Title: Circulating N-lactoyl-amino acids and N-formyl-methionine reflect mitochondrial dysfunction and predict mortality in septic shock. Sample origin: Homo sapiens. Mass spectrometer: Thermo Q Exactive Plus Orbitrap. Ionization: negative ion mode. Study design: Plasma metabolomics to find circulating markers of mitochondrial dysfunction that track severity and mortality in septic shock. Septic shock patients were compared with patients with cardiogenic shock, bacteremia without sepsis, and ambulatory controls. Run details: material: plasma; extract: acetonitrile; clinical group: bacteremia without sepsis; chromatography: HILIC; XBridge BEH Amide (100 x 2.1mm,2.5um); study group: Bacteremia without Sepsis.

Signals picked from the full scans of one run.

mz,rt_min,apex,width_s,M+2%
678.912,5.52,6.5e5,6,-
319.041,5.52,5.5e5,3,-
675.902,5.52,4.3e5,5,-
228.028,5.52,3.4e5,5,-
579.924,5.52,3.0e5,7,-
144.973,5.52,2.4e5,16,-
680.913,5.52,2.3e5,5,-
187.997,5.52,1.8e5,5,-
535.915,5.52,1.7e5,5,-
980.741,5.52,1.4e5,9,-
391.896,5.52,1.3e5,13,-
816.826,5.52,1.2e5,6,-
421.907,5.52,1.1e5,6,-
115.076,5.52,1.1e5,30,-
367.966,5.52,1.1e5,6,-
486.956,5.52,9.7e4,5,-
435.951,5.52,5.4e4,8,-
223.062,5.54,9.1e5,5,-
342.971,5.54,8.6e5,6,-
172.012,5.54,7.7e5,5,-
173.053,5.54,6.2e5,7,-
582.934,5.54,5.5e5,6,-
316.031,5.54,5.3e5,5,-
514.995,5.54,5.2e5,5,-
511.985,5.54,5.1e5,5,-
289.003,5.54,4.8e5,6,-
191.007,5.54,4.5e5,5,-
339.961,5.54,3.9e5,6,-
175.011,5.54,3.8e5,5,-
437.938,5.54,3.8e5,5,-
157.003,5.54,3.7e5,16,-
538.925,5.54,3.4e5,6,-
157.020,5.54,3.4e5,15,-
147.017,5.54,3.2e5,5,-
326.940,5.54,3.1e5,5,-
309.119,5.54,3.0e5,3,-
612.972,5.54,3.0e5,5,-
609.962,5.54,2.9e5,5,-
92.048,5.54,2.9e5,6,-
169.002,5.54,2.8e5,6,-
244.994,5.54,2.7e5,5,-
170.043,5.54,2.7e5,7,-
776.889,5.54,2.5e5,7,-
718.847,5.54,2.4e5,7,-
484.938,5.54,2.3e5,5,-
424.917,5.54,2.1e5,5,-
620.870,5.54,2.1e5,5,-
442.946,5.54,2.1e5,5,-
170.033,5.54,2.1e5,5,-
285.992,5.54,2.1e5,5,-
157.123,5.54,2.0e5,17,-
344.969,5.54,1.9e5,7,-
522.894,5.54,1.9e5,6,-
219.038,5.54,1.7e5,3,-
89.038,5.54,1.7e5,6,-
386.961,5.54,1.6e5,6,-
582.914,5.54,1.4e5,5,-
323.929,5.54,1.1e5,5,-
396.875,5.54,7.7e4,10,-
328.900,5.54,7.1e4,10,-
355.928,5.54,6.8e4,8,-
546.823,5.54,6.5e4,17,-
71.159,5.54,5.1e4,12,-
133.081,5.56,9.4e5,6,-
452.901,5.56,8.4e5,15,-
168.078,5.56,6.9e5,13,-
260.076,5.56,6.5e5,5,-
423.993,5.56,4.1e5,6,-
326.016,5.56,4.0e5,6,-
409.914,5.56,3.9e5,15,-
156.963,5.56,3.5e5,13,-
155.922,5.56,3.3e5,10,-
590.833,5.56,3.2e5,15,-
158.068,5.56,3.2e5,8,-
257.066,5.56,3.1e5,3,-
157.017,5.56,2.5e5,9,-
263.095,5.56,2.5e5,3,-
329.035,5.56,2.3e5,3,-
337.928,5.56,2.3e5,13,-
156.976,5.56,2.0e5,12,-
168.018,5.56,2.0e5,5,-
265.093,5.56,1.8e5,3,-
159.973,5.56,1.4e5,20,-
314.930,5.56,1.2e5,14,-
265.995,5.56,1.2e5,5,-
199.038,5.56,1.1e5,17,-
293.919,5.56,1.0e5,17,-
644.800,5.56,1.0e5,19,-
258.945,5.56,9.6e4,14,-
438.904,5.56,8.5e4,9,-
490.857,5.58,7.1e5,16,-
256.947,5.58,3.7e5,19,-
266.055,5.58,3.2e5,8,-
140.979,5.58,2.1e5,8,-
144.067,5.58,9.7e4,12,-
113.001,5.58,8.5e4,13,-
296.919,5.58,7.1e4,6,-
157.014,5.60,4.4e5,12,-
394.878,5.60,3.4e5,17,-
469.096,5.60,2.5e5,3,-
157.061,5.60,1.4e5,9,-
299.101,5.60,1.1e5,5,-
141.955,5.60,8.6e4,7,-
489.873,5.60,5.7e4,15,-
311.098,5.62,6.8e5,5,-
371.119,5.62,3.8e5,5,-
201.124,5.62,3.7e5,7,-
286.060,5.62,1.2e5,5,-
352.868,5.62,9.3e4,7,-
116.046,5.62,7.5e4,5,-
102.064,5.62,6.2e4,22,-
403.156,5.62,4.8e4,6,-
327.152,5.64,6.9e5,5,-
271.070,5.64,5.3e5,5,-
239.077,5.64,3.6e5,7,-
238.093,5.64,3.3e5,7,-
116.978,5.64,3.3e5,20,-
416.073,5.64,2.7e5,5,-
265.075,5.64,2.5e5,9,-
411.982,5.64,1.8e5,3,-
314.005,5.64,1.8e5,5,-
215.015,5.64,1.7e5,5,-
245.097,5.64,1.6e5,7,-
492.932,5.64,1.4e5,5,-
393.883,5.64,1.4e5,16,-
150.023,5.64,1.2e5,7,-
244.113,5.64,1.1e5,8,-
120.017,5.64,1.1e5,6,-
181.986,5.64,1.1e5,5,-
156.012,5.64,8.0e4,7,-
492.837,5.64,7.1e4,8,-
351.112,5.64,5.5e4,5,-
132.020,5.64,4.5e4,6,-
726.746,5.64,4.3e4,7,-
245.054,5.66,8.4e5,5,-
203.104,5.66,5.8e5,5,-
271.114,5.66,4.9e5,6,-
212.160,5.66,3.6e5,5,-
277.134,5.66,3.1e5,6,-
394.955,5.66,2.7e5,5,-
85.030,5.66,2.7e5,9,-
123.048,5.66,2.4e5,7,-
267.090,5.66,2.3e5,6,-
221.031,5.66,2.3e5,6,-
296.978,5.66,2.2e5,5,-
514.050,5.66,2.1e5,5,-
268.104,5.66,2.1e5,8,-
155.011,5.66,1.5e5,5,-
93.010,5.66,1.3e5,10,-
115.984,5.66,1.2e5,10,-
181.072,5.66,1.2e5,8,-
244.059,5.66,1.1e5,5,-
177.040,5.66,1.1e5,7,-
95.014,5.66,9.6e4,10,-
196.994,5.66,8.4e4,7,-
209.067,5.66,7.6e4,7,-
590.812,5.66,6.3e4,7,-
125.024,5.66,5.9e4,7,-
134.047,5.66,5.2e4,7,-
293.176,5.66,4.8e4,6,-
100.041,5.66,4.7e4,8,-
396.858,5.66,4.1e4,7,-
304.134,5.68,7.5e5,5,-
72.009,5.68,5.8e5,6,-
156.007,5.68,4.1e5,5,-
252.892,5.68,4.0e5,8,-
350.869,5.68,2.4e5,9,-
196.926,5.68,2.1e5,9,-
197.055,5.68,1.7e5,5,-
296.882,5.68,1.5e5,8,-
156.049,5.68,1.2e5,6,-
274.124,5.68,1.2e5,7,-
254.891,5.68,9.5e4,9,-
97.965,5.68,7.8e4,20,-
124.040,5.68,6.9e4,8,-
101.061,5.70,9.9e5,32,-
145.014,5.70,6.1e5,5,-
116.960,5.70,5.6e5,5,-
191.020,5.70,4.3e5,6,-
218.007,5.70,4.1e5,4,-
236.861,5.70,3.8e5,6,-
129.019,5.70,3.6e5,7,-
174.017,5.70,3.3e5,5,-
160.949,5.70,3.0e5,7,-
105.019,5.70,2.6e5,7,-
72.970,5.70,1.4e5,5,-
99.009,5.70,1.2e5,7,-
269.088,5.70,1.0e5,5,-
167.045,5.70,8.7e4,5,-
92.026,5.70,7.7e4,7,-
172.002,5.72,4.0e5,4,-
257.063,5.72,2.9e5,5,-
87.020,5.72,8.5e4,9,-
99.045,5.72,8.1e4,5,-
311.099,5.74,7.8e5,5,-
262.955,5.74,5.8e5,5,-
371.119,5.74,4.2e5,3,-
344.958,5.74,3.9e5,6,-
240.992,5.74,3.3e5,5,-
82.003,5.76,9.5e5,5,-
